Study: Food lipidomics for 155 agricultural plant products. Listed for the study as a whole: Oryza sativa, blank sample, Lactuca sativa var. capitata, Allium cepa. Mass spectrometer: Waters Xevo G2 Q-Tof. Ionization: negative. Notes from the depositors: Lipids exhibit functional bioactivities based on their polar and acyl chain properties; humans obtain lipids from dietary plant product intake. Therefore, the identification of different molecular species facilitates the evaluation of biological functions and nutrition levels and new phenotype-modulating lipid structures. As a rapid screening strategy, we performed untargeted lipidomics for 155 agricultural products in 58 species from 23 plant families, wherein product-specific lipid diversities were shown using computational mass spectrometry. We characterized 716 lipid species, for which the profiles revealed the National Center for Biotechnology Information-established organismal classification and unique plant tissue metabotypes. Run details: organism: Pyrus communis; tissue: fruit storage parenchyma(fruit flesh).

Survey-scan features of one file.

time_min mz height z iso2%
7.41 758.452 1.3e2 - -
7.42 320.717 3.4e2 - -
7.42 182.838 1.8e2 - -
7.42 324.710 1.7e2 - -
7.42 127.050 1.1e2 - -
7.43 121.036 1.3e2 - -
7.43 157.931 1.2e2 - -
7.43 200.864 1.4e2 - -
7.44 221.840 2.5e2 - -
7.44 115.002 1.4e2 - -
7.45 219.847 2.8e2 - -
7.45 318.716 2.1e2 - -
7.45 195.812 4.8e2 - -
7.46 672.461 1.7e2 - -
7.46 133.014 4.4e2 - -
7.46 142.882 3.6e2 - -
7.46 299.204 3.3e2 - -
7.46 243.896 1.8e2 - -
7.46 159.978 3.0e2 - -
7.46 200.859 2.7e2 - -
7.46 121.041 2.1e2 - -
7.46 134.037 1.5e2 - -
7.47 144.877 2.9e2 - -
7.47 134.895 1.8e2 - -
7.48 107.027 2.1e2 - -
7.49 672.474 1.9e2 - -
7.49 670.457 2.6e2 - -
7.50 195.811 2.2e2 - -
7.50 182.836 1.7e2 - -
7.50 697.475 2.8e2 - -
7.50 299.208 1.9e2 - -
7.51 318.720 1.5e2 - -
7.51 671.453 4.4e2 - -
7.51 124.051 1.9e2 - -
7.52 161.889 1.6e2 - -
7.52 243.905 2.2e2 - -
7.53 146.966 2.9e2 - -
7.53 130.042 2.9e2 - -
7.53 144.881 5.0e2 - -
7.53 142.883 3.2e2 - -
7.53 673.475 2.5e2 - -
7.53 137.034 1.5e2 - -
7.54 221.841 3.5e2 - -
7.54 112.999 1.4e2 - -
7.54 758.467 1.3e2 - -
7.54 159.977 4.0e2 - -
7.54 693.445 3.2e2 - -
7.54 754.420 2.3e2 - -
7.54 226.900 1.3e2 - -
7.55 137.008 2.9e2 - -
7.55 258.903 2.6e2 - -
7.55 142.888 1.9e2 - -
7.56 146.963 4.4e2 - -
7.56 136.054 1.4e2 - -
7.56 698.482 1.7e2 - -
7.57 695.457 4.7e2 - -
7.57 101.936 2.4e2 - -
7.57 121.039 1.3e2 - -
7.58 197.806 4.4e2 - -
7.58 671.471 4.0e2 - -
7.58 692.439 2.2e2 - -
7.58 195.814 1.7e2 - -
7.59 1573.051 1.2e2 - -
7.59 697.473 2.9e2 - -
7.60 261.891 1.7e2 - -
7.60 134.035 1.3e2 - -
7.60 769.397 1.2e2 - -
7.60 693.458 2.6e2 - -
7.60 134.895 2.5e2 - -
7.60 670.458 3.3e2 - -
7.61 142.885 2.4e2 - -
7.61 177.861 2.0e2 - -
7.61 243.899 4.0e2 - -
7.61 123.057 2.9e2 - -
7.61 257.817 1.6e2 - -
7.62 299.196 3.3e2 - -
7.62 199.806 2.1e2 - -
7.63 257.822 2.5e2 - -
7.64 144.924 2.4e2 - -
7.64 115.003 1.5e2 - -
7.65 695.466 5.1e2 - -
7.65 159.977 2.2e2 - -
7.65 221.842 2.1e2 - -
7.65 697.477 2.5e2 - -
7.66 320.720 4.4e2 - -
7.66 696.460 3.6e2 - -
7.67 691.437 4.5e2 - -
7.67 255.820 1.7e2 - -
7.67 142.881 1.6e2 - -
7.68 101.935 2.4e2 - -
7.68 146.967 2.7e2 - -
7.68 199.807 1.6e2 - -
7.68 106.042 1.3e2 - -
7.69 144.882 4.7e2 - -
7.69 756.454 1.2e2 - -
7.70 138.022 1.5e2 - -
7.70 121.027 1.2e2 - -
7.70 221.840 2.3e2 - -
7.70 697.496 1.7e2 - -
7.70 692.445 1.7e2 - -
7.70 159.977 1.7e2 - -
7.71 195.813 4.2e2 - -
7.71 142.884 2.8e2 - -
7.71 255.825 1.3e2 - -
7.71 124.052 1.4e2 - -
7.72 243.901 2.0e2 - -
7.72 139.007 1.5e2 - -
7.72 322.721 2.5e2 - -
7.72 159.897 2.0e2 - -
7.72 157.930 1.4e2 - -
7.73 754.427 1.6e2 - -
7.73 699.497 1.3e2 - -
7.73 696.465 4.0e2 - -
7.73 756.442 1.4e2 - -
7.73 121.038 1.3e2 - -
7.74 197.809 4.3e2 - -
7.74 669.461 5.0e2 - -
7.74 691.437 4.6e2 1 -
7.74 322.717 4.6e2 - -
7.74 320.714 3.7e2 - -
7.74 159.981 2.0e2 - -
7.74 115.003 1.9e2 - -
7.76 299.201 4.9e2 - -
7.76 255.821 1.4e2 - -
7.77 671.467 5.0e2 - -
7.77 134.038 3.5e2 - -
7.77 245.953 2.1e2 - -
7.77 134.897 1.3e2 - -
7.78 133.015 3.1e2 - -
7.78 693.441 2.3e2 - -
7.78 692.431 2.2e2 - -
7.79 136.051 3.9e2 - -
7.79 696.479 5.0e2 - -
7.79 182.838 4.2e2 - -
7.79 195.811 4.0e2 - -
7.80 221.840 3.2e2 - -
7.80 693.455 2.9e2 - -
7.80 107.025 2.4e2 - -
7.80 146.966 4.0e2 - -
7.80 142.886 2.7e2 - -
7.80 159.976 3.2e2 - -
7.80 219.847 3.2e2 - -
7.80 199.811 1.7e2 - -
7.81 123.059 2.6e2 - -
7.82 101.932 3.3e2 - -
7.82 670.443 2.7e2 - -
7.82 144.881 4.3e2 - -
7.82 130.043 1.6e2 - -
7.83 319.227 1.9e2 - -
7.83 231.934 1.1e2 - -
7.83 322.713 4.4e2 - -
7.84 123.053 2.1e2 - -
7.84 115.922 1.4e2 - -
7.85 324.712 3.9e2 - -
7.85 221.843 3.2e2 - -
7.85 261.881 1.3e2 - -
7.86 299.199 5.1e2 - -
7.86 102.929 1.4e2 - -
7.87 320.720 3.5e2 - -
7.87 133.014 2.8e2 - -
7.88 670.446 3.3e2 - -
7.89 101.934 3.1e2 - -
7.89 134.038 2.3e2 - -
7.89 322.719 3.0e2 - -
7.89 697.485 2.8e2 - -
7.90 158.892 1.5e2 - -
7.90 261.896 1.2e2 - -
7.90 139.013 1.3e2 - -
7.91 748.622 3.2e2 - -
7.92 182.836 2.5e2 - -
7.92 159.977 1.5e2 - -
7.92 320.714 2.7e2 - -
7.92 144.884 2.3e2 - -
7.92 300.206 1.5e2 - -
7.93 485.290 2.6e2 - -
7.93 696.489 1.9e2 - -
7.94 195.810 4.0e2 - -
7.94 255.819 1.8e2 - -
7.94 164.840 1.6e2 - -
7.94 692.423 1.4e2 - -
7.95 123.057 1.6e2 - -
7.95 324.712 1.4e2 - -
7.95 669.452 4.4e2 - -
7.96 221.841 4.5e2 - -
7.96 754.426 1.5e2 - -
7.96 134.895 1.5e2 - -
7.96 219.844 3.7e2 - -
7.97 142.881 4.2e2 - -
7.97 696.467 3.5e2 - -
7.97 159.980 1.6e2 - -
7.98 695.472 4.8e2 - -
7.98 671.471 3.4e2 - -
7.98 130.038 1.3e2 - -
7.99 133.041 1.4e2 - -
7.99 144.876 2.7e2 - -
8.00 692.437 2.9e2 - -
8.00 672.462 2.7e2 - -
8.00 670.456 2.5e2 - -
8.01 159.974 3.2e2 - -
8.01 187.936 1.3e2 - -
